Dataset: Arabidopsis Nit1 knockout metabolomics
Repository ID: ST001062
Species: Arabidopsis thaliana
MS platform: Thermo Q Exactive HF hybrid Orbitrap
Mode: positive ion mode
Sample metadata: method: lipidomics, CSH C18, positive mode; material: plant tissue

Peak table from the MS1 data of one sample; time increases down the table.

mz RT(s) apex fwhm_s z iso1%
366.2644 266 9.3e5 14 1 24
716.2303 266 3.7e5 2 1 61
804.4776 266 3.5e5 3 1 40
141.0006 267 3.9e6 17 - -
404.7785 267 2.8e6 3 2 60
700.4926 267 2.6e6 3 1 42
301.1413 267 2.3e6 4 1 19
808.5496 267 2.3e6 3 1 50
236.1679 267 1.7e6 14 - -
214.0778 267 1.3e6 14 - -
236.0742 267 8.2e5 11 1 19
159.0305 267 8.1e5 11 - -
413.2668 267 6.3e5 4 1 36
187.0578 267 4.9e5 12 - -
324.2174 267 2.0e6 6 1 24
214.0803 267 1.1e6 8 - -
187.0619 267 8.9e5 10 - -
722.4749 267 4.7e5 3 1 43
212.0746 267 3.4e5 8 - -
767.5075 268 9.6e5 2 1 46
160.0230 268 4.8e5 8 - -
563.4681 268 4.6e5 4 1 31
200.0740 268 7.1e5 10 - -
666.5467 268 5.1e5 3 1 45
762.5538 269 2.6e6 3 1 50
862.5723 269 2.3e6 3 1 46
150.0269 269 1.8e6 15 - -
214.1021 269 1.2e6 11 - -
216.0952 269 9.7e5 16 - -
791.4823 269 3.4e5 3 - -
531.4085 269 1.2e6 3 1 23
232.1198 269 1.1e6 11 - -
233.1124 269 5.7e5 10 - -
732.5458 269 2.3e6 3 1 13
585.4516 269 3.7e5 3 - -
144.1749 269 3.6e5 8 - -
214.1089 269 3.5e5 6 - -
726.5069 270 1.1e6 5 - -
599.5046 270 5.5e5 5 1 54
214.1471 270 3.3e5 7 - -
698.5011 270 1.6e6 3 1 55
788.5464 270 7.7e5 4 1 49
906.6166 270 5.8e5 3 1 60
191.3888 270 5.3e5 3 - -
214.1056 270 4.8e5 6 - -
785.4703 270 4.1e5 4 - -
144.1276 270 4.0e5 3 - -
417.2405 270 3.8e5 2 - -
142.0042 270 3.1e5 6 - -
881.5226 271 3.0e6 2 1 59
786.5058 271 2.6e6 3 1 38
191.1325 271 1.8e6 3 - -
143.8732 271 1.6e6 3 - -
970.6484 271 1.3e6 3 1 56
191.1381 271 1.1e6 3 - -
143.8769 271 1.1e6 3 - -
834.6235 271 9.5e5 3 1 36
424.7943 271 8.7e5 3 2 53
791.5550 271 8.6e5 3 - -
903.4901 271 8.1e5 2 1 56
191.3833 271 7.8e5 3 - -
715.5108 271 6.5e5 8 1 29
144.1241 271 6.3e5 3 - -
812.5812 271 4.3e5 3 - -
626.5363 271 4.0e5 2 - -
186.8762 271 4.0e5 3 - -
467.2773 271 3.6e5 2 - -
397.3471 271 3.5e6 3 1 27
659.4339 271 3.9e5 4 2 117
132.1384 271 3.4e5 4 - -
672.4419 272 4.5e5 3 - -
878.5781 272 2.0e6 3 1 49
392.2881 272 1.7e6 15 - -
784.5563 272 1.5e6 3 1 59
861.5507 272 1.2e6 3 - -
476.4107 272 1.0e6 2 - -
806.5780 272 8.3e5 2 1 57
909.5004 272 6.2e5 3 - -
646.4262 272 5.4e5 3 2 87
459.3839 272 4.3e5 1 - -
904.5671 272 3.5e5 2 - -
688.4918 272 3.7e6 3 1 38
601.5197 272 3.1e6 3 1 38
796.5966 272 2.5e6 2 1 56
194.1542 272 2.0e6 19 - -
774.5644 272 1.1e6 2 - -
171.1493 272 4.8e5 11 - -
209.0810 272 4.4e5 3 - -
429.3734 272 3.1e5 3 - -
614.4098 272 3.1e5 9 - -
417.3370 273 5.0e5 2 - -
403.7711 273 4.4e5 2 - -
385.3470 273 1.9e6 3 1 24
563.4682 273 1.3e6 2 1 28
751.5356 273 6.1e5 2 - -
337.2741 274 1.9e6 4 1 24
309.2427 274 1.3e6 3 - -
192.1425 274 7.0e5 3 - -
727.5131 274 6.3e5 6 - -
192.3881 274 6.2e5 3 - -
571.4723 274 2.3e6 3 1 43
192.1373 274 1.2e6 3 - -
189.6366 275 2.9e6 3 - -
189.6419 275 1.7e6 3 - -
311.2588 275 1.2e6 2 - -
756.1738 275 2.0e6 3 2 117
756.9174 275 1.0e6 3 - -
215.0881 276 7.4e5 3 - -
233.1535 276 3.5e6 3 - -
314.2773 276 2.3e6 2 - -
233.1608 276 2.1e6 4 - -
125.0000 276 1.9e6 4 - -
233.4049 276 1.8e6 3 - -
196.1461 276 1.6e6 4 - -
788.6205 277 1.1e6 3 - -
236.0743 277 1.1e6 3 - -
786.5310 278 2.4e6 3 - -
891.5644 278 2.0e6 2 1 64
782.1573 278 1.1e6 4 - -
793.5657 278 8.2e5 2 - -
570.5106 279 2.1e6 3 - -
618.5187 279 1.7e6 3 - -
750.5660 279 1.5e6 2 - -
571.5134 279 1.4e6 1 - -
826.5970 279 1.4e6 2 1 62
339.2902 279 9.0e5 3 - -
239.6581 279 3.3e5 2 - -
413.8014 279 1.1e6 2 - -
806.5304 280 5.7e5 2 - -
337.2742 280 3.6e6 3 - -
198.6410 280 3.5e6 3 - -
597.4883 280 3.1e6 2 1 44
198.6469 280 2.2e6 3 - -
198.8918 280 1.7e6 3 - -
777.5534 280 1.5e6 2 - -
198.8975 280 1.2e6 3 - -
963.6040 280 3.0e6 4 1 55
821.5891 280 2.6e6 4 - -
555.5186 280 2.3e6 4 - -
815.5075 280 9.8e5 4 1 71
137.3696 280 4.9e5 2 - -
153.8721 280 4.7e5 2 - -
743.4855 281 9.1e5 4 - -
214.1010 281 1.2e6 9 - -
160.0230 281 5.3e5 2 - -
718.5390 282 2.2e6 3 1 50
187.0619 282 6.5e5 3 - -
171.1494 282 4.7e5 17 - -
228.1053 282 4.4e5 3 - -
186.1356 282 3.6e5 2 - -
773.5314 282 3.6e5 2 - -
601.5198 282 1.6e6 4 - -
790.5604 282 1.2e6 4 1 56
324.2174 282 1.1e6 3 - -
919.5596 282 9.4e5 5 1 61
233.1124 282 5.1e5 4 - -
179.1387 282 4.0e5 2 - -
188.0550 282 3.4e5 2 - -
681.4735 282 1.1e6 2 1 60
187.0578 282 4.0e5 2 - -
732.5193 282 3.9e5 2 - -
726.5317 282 3.8e5 2 - -
852.6130 282 3.3e5 2 - -
769.4995 283 5.1e5 3 - -
736.4907 283 2.8e6 3 1 51
874.6408 283 1.3e6 3 1 67
801.6116 283 7.4e5 2 - -
714.1747 283 4.4e5 2 - -
903.5646 283 4.2e5 5 - -
191.0706 283 3.7e5 4 - -
951.5860 283 3.6e5 3 - -
178.6287 284 3.8e6 3 - -
178.8743 284 2.4e6 3 - -
178.8794 284 1.6e6 3 - -
768.5543 284 1.3e6 3 1 47
202.1428 284 9.3e5 3 - -
781.5589 284 6.1e5 6 - -
202.1487 284 6.1e5 3 - -
714.8543 284 5.5e5 2 - -
202.3938 284 5.0e5 2 - -
944.6480 284 4.5e5 2 - -
179.1299 284 3.3e5 3 - -
185.1275 285 3.1e6 3 - -
185.1328 285 2.1e6 3 - -
599.5030 285 1.6e6 3 1 41
185.3782 285 1.5e6 3 - -
185.3835 285 9.7e5 3 - -
754.5389 286 1.7e6 4 1 60
837.5499 286 1.3e6 3 - -
706.5388 286 6.5e5 3 - -
886.6172 286 6.2e5 3 - -
643.5273 286 4.3e5 3 - -
577.5177 286 3.8e6 5 1 40
854.5758 286 2.0e6 4 1 51
392.2882 286 2.0e6 17 - -
704.5234 286 1.2e6 3 - -
860.6034 286 5.7e5 2 - -
824.5806 286 3.7e5 5 - -
989.6183 287 1.7e6 3 1 54
308.2077 287 3.5e5 3 - -
